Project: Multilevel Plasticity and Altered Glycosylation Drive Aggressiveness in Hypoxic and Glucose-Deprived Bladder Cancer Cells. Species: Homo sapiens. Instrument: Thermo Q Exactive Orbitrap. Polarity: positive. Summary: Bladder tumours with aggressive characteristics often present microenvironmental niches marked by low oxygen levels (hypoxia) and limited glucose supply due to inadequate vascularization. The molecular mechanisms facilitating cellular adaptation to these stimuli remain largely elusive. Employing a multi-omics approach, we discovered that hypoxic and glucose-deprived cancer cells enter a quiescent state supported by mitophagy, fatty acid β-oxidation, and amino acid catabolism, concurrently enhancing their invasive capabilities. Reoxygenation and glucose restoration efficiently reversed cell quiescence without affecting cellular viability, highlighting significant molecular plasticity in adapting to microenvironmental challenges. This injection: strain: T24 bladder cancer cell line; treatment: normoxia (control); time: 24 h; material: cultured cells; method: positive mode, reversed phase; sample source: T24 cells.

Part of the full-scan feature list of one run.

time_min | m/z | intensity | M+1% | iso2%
0.65 | 105.004 | 1.7e5 | - | -
0.65 | 74.033 | 1.6e5 | - | -
0.65 | 216.950 | 1.2e5 | - | -
0.65 | 136.017 | 1.2e5 | - | -
0.65 | 94.547 | 1.1e5 | - | -
0.65 | 146.030 | 1.1e5 | - | -
0.65 | 113.040 | 9.6e4 | - | -
0.65 | 102.510 | 8.5e4 | - | -
0.65 | 139.021 | 6.9e4 | - | -
0.67 | 167.963 | 3.0e5 | - | -
0.67 | 194.975 | 2.6e5 | - | -
0.67 | 215.993 | 2.6e5 | - | -
0.67 | 107.960 | 2.3e5 | - | -
0.67 | 95.044 | 2.2e5 | - | -
0.67 | 123.955 | 1.9e5 | - | -
0.67 | 169.960 | 1.6e5 | - | -
0.67 | 86.993 | 1.5e5 | - | -
0.67 | 94.546 | 1.5e5 | - | -
0.67 | 171.959 | 1.5e5 | - | -
0.67 | 125.954 | 1.3e5 | - | -
0.67 | 91.045 | 1.2e5 | - | -
0.69 | 189.135 | 3.0e5 | - | -
0.69 | 170.092 | 1.2e5 | - | -
0.69 | 161.128 | 5.3e4 | - | -
0.71 | 215.125 | 6.9e4 | - | -
0.74 | 169.095 | 3.0e5 | - | -
0.74 | 185.115 | 2.8e5 | - | -
0.74 | 196.961 | 2.5e5 | - | -
0.74 | 191.104 | 2.4e5 | - | -
0.74 | 139.073 | 2.2e5 | - | -
0.74 | 129.052 | 2.2e5 | - | -
0.74 | 178.059 | 1.8e5 | - | -
0.74 | 199.130 | 1.7e5 | - | -
0.74 | 237.146 | 1.6e5 | - | -
0.74 | 183.063 | 1.4e5 | - | -
0.74 | 111.053 | 1.4e5 | - | -
0.74 | 209.115 | 1.4e5 | - | -
0.74 | 171.099 | 1.4e5 | - | -
0.74 | 320.868 | 1.2e5 | - | -
0.74 | 140.971 | 1.0e5 | - | -
0.74 | 467.102 | 9.4e4 | - | -
0.74 | 197.078 | 9.2e4 | - | -
0.74 | 164.105 | 8.3e4 | - | -
0.74 | 533.454 | 8.3e4 | - | -
0.74 | 271.188 | 7.5e4 | - | -
0.74 | 143.068 | 6.7e4 | - | -
0.74 | 207.099 | 5.7e4 | - | -
0.74 | 267.193 | 5.1e4 | - | -
0.76 | 233.021 | 1.7e5 | - | -
0.76 | 125.021 | 1.2e5 | - | -
0.76 | 164.921 | 1.1e5 | - | -
0.76 | 413.266 | 6.6e4 | - | -
0.80 | 196.878 | 3.0e5 | - | -
0.80 | 238.862 | 2.9e5 | - | -
0.80 | 150.014 | 2.9e5 | - | -
0.80 | 150.112 | 2.3e5 | - | -
0.80 | 223.075 | 1.1e5 | - | -
0.80 | 182.902 | 9.8e4 | - | -
0.83 | 164.029 | 2.6e5 | - | -
0.83 | 178.009 | 2.4e5 | - | -
0.83 | 185.960 | 2.3e5 | - | -
0.83 | 129.066 | 2.1e5 | - | -
0.83 | 157.061 | 2.1e5 | - | -
0.83 | 311.983 | 2.0e5 | - | -
0.83 | 326.014 | 1.8e5 | - | -
0.83 | 131.053 | 1.7e5 | - | -
0.83 | 152.032 | 1.4e5 | - | -
0.83 | 205.068 | 1.2e5 | - | -
0.83 | 346.039 | 1.2e5 | - | -
0.83 | 174.896 | 1.0e5 | - | -
0.83 | 114.055 | 8.6e4 | - | -
0.83 | 347.996 | 8.5e4 | - | -
0.83 | 127.021 | 7.2e4 | - | -
0.85 | 117.068 | 2.8e5 | - | -
0.85 | 263.146 | 2.4e5 | - | -
0.85 | 113.000 | 2.3e5 | - | -
0.85 | 686.097 | 2.1e5 | - | -
0.85 | 278.881 | 1.9e5 | - | -
0.85 | 324.059 | 1.4e5 | - | -
0.85 | 124.938 | 1.3e5 | - | -
0.85 | 201.928 | 1.2e5 | - | -
0.85 | 284.889 | 1.0e5 | - | -
0.85 | 122.068 | 1.0e5 | - | -
0.85 | 234.998 | 9.2e4 | - | -
0.85 | 382.865 | 7.5e4 | - | -
0.87 | 325.043 | 3.0e5 | - | -
0.87 | 392.034 | 2.9e5 | - | -
0.87 | 170.117 | 2.6e5 | - | -
0.87 | 128.071 | 1.9e5 | - | -
0.87 | 137.088 | 1.8e5 | - | -
0.87 | 386.026 | 1.8e5 | - | -
0.87 | 158.117 | 1.6e5 | - | -
0.87 | 104.071 | 8.9e4 | - | -
0.87 | 140.068 | 7.2e4 | - | -
0.89 | 173.078 | 2.3e5 | - | -
0.89 | 83.061 | 8.1e4 | - | -
0.89 | 137.004 | 7.4e4 | - | -
0.89 | 162.100 | 6.9e4 | - | -
0.91 | 217.105 | 2.8e5 | - | -
0.91 | 115.076 | 2.6e5 | - | -
0.91 | 128.144 | 2.5e5 | - | -
0.91 | 136.112 | 2.3e5 | - | -
0.91 | 140.011 | 1.5e5 | - | -
0.95 | 171.959 | 2.3e5 | - | -
0.95 | 229.907 | 1.8e5 | - | -
0.95 | 156.984 | 1.6e5 | - | -
0.95 | 141.006 | 1.5e5 | - | -
0.95 | 275.934 | 1.1e5 | - | -
0.95 | 230.984 | 1.1e5 | - | -
0.95 | 99.013 | 1.1e5 | - | -
0.95 | 163.956 | 1.1e5 | - | -
0.95 | 251.888 | 9.5e4 | - | -
0.95 | 272.862 | 9.4e4 | - | -
0.95 | 170.961 | 8.9e4 | - | -
0.95 | 232.154 | 8.3e4 | - | -
0.95 | 231.904 | 7.5e4 | - | -
0.95 | 256.890 | 7.2e4 | - | -
0.95 | 139.020 | 6.9e4 | - | -
0.95 | 158.981 | 6.6e4 | - | -
0.95 | 330.821 | 6.2e4 | - | -
0.95 | 183.063 | 5.8e4 | - | -
0.97 | 218.984 | 2.9e5 | - | -
0.97 | 136.931 | 2.6e5 | - | -
0.97 | 291.907 | 1.7e5 | - | -
0.97 | 233.959 | 1.4e5 | - | -
0.97 | 132.930 | 1.3e5 | - | -
0.97 | 169.006 | 1.2e5 | - | -
0.97 | 125.039 | 1.1e5 | - | -
0.97 | 173.957 | 1.1e5 | - | -
0.97 | 190.990 | 9.6e4 | - | -
0.97 | 130.159 | 7.8e4 | - | -
0.97 | 133.968 | 7.1e4 | - | -
0.97 | 143.004 | 7.0e4 | - | -
1.00 | 174.034 | 2.7e5 | - | -
1.00 | 192.933 | 2.2e5 | - | -
1.00 | 211.940 | 2.1e5 | - | -
1.00 | 116.029 | 1.3e5 | - | -
1.00 | 203.007 | 1.3e5 | - | -
1.00 | 126.983 | 1.1e5 | - | -
1.00 | 117.955 | 9.8e4 | - | -
1.00 | 170.012 | 9.5e4 | - | -
1.00 | 136.035 | 9.4e4 | - | -
1.00 | 191.935 | 7.2e4 | - | -
1.00 | 210.944 | 5.9e4 | - | -
1.00 | 211.039 | 5.3e4 | - | -
1.02 | 157.083 | 2.6e5 | - | -
1.02 | 99.014 | 2.3e5 | - | -
1.02 | 145.990 | 1.9e5 | - | -
1.02 | 135.003 | 1.6e5 | - | -
1.02 | 86.026 | 9.8e4 | - | -
1.02 | 148.943 | 9.5e4 | - | -
1.02 | 171.099 | 7.7e4 | - | -
1.02 | 225.109 | 7.3e4 | - | -
1.02 | 92.523 | 5.1e4 | - | -
1.02 | 197.078 | 4.8e4 | - | -
1.04 | 97.515 | 2.4e5 | - | -
1.04 | 94.046 | 2.1e5 | - | -
1.04 | 153.993 | 2.0e5 | - | -
1.04 | 93.013 | 1.7e5 | - | -
1.04 | 152.995 | 1.2e5 | - | -
1.04 | 199.130 | 1.1e5 | - | -
1.04 | 104.964 | 1.1e5 | - | -
1.04 | 299.914 | 1.1e5 | - | -
1.04 | 173.985 | 1.0e5 | - | -
1.04 | 112.979 | 7.6e4 | - | -
1.04 | 82.023 | 7.2e4 | - | -
1.04 | 271.188 | 7.0e4 | - | -
1.04 | 77.999 | 6.9e4 | - | -
1.04 | 172.112 | 4.9e4 | - | -
1.06 | 109.522 | 1.9e5 | - | -
1.06 | 110.522 | 1.0e5 | - | -
1.06 | 90.009 | 1.0e5 | - | -
1.06 | 115.964 | 9.9e4 | - | -
1.06 | 117.991 | 8.6e4 | - | -
1.06 | 130.977 | 8.4e4 | - | -
1.06 | 223.039 | 6.5e4 | - | -
1.06 | 220.891 | 6.1e4 | - | -
1.08 | 136.016 | 1.3e5 | - | -
1.08 | 88.510 | 1.1e5 | - | -
1.08 | 129.935 | 1.1e5 | - | -
1.08 | 87.005 | 9.7e4 | - | -
1.08 | 113.960 | 8.6e4 | - | -
1.08 | 257.042 | 8.1e4 | - | -
1.08 | 215.125 | 6.7e4 | - | -
1.08 | 273.167 | 6.4e4 | - | -
1.08 | 203.975 | 6.2e4 | - | -
1.08 | 209.115 | 6.0e4 | - | -
1.10 | 90.977 | 9.2e4 | - | -
1.10 | 261.887 | 5.4e4 | - | -
1.10 | 132.037 | 4.9e4 | - | -
1.10 | 533.454 | 4.7e4 | - | -
1.13 | 224.948 | 2.5e5 | - | -
1.13 | 162.993 | 1.4e5 | - | -
1.13 | 186.009 | 1.3e5 | - | -
1.13 | 237.146 | 7.4e4 | - | -
1.13 | 111.053 | 5.5e4 | - | -
1.15 | 129.951 | 1.2e5 | - | -
1.15 | 141.964 | 9.0e4 | - | -
1.15 | 119.988 | 6.5e4 | - | -
1.15 | 175.942 | 6.3e4 | - | -
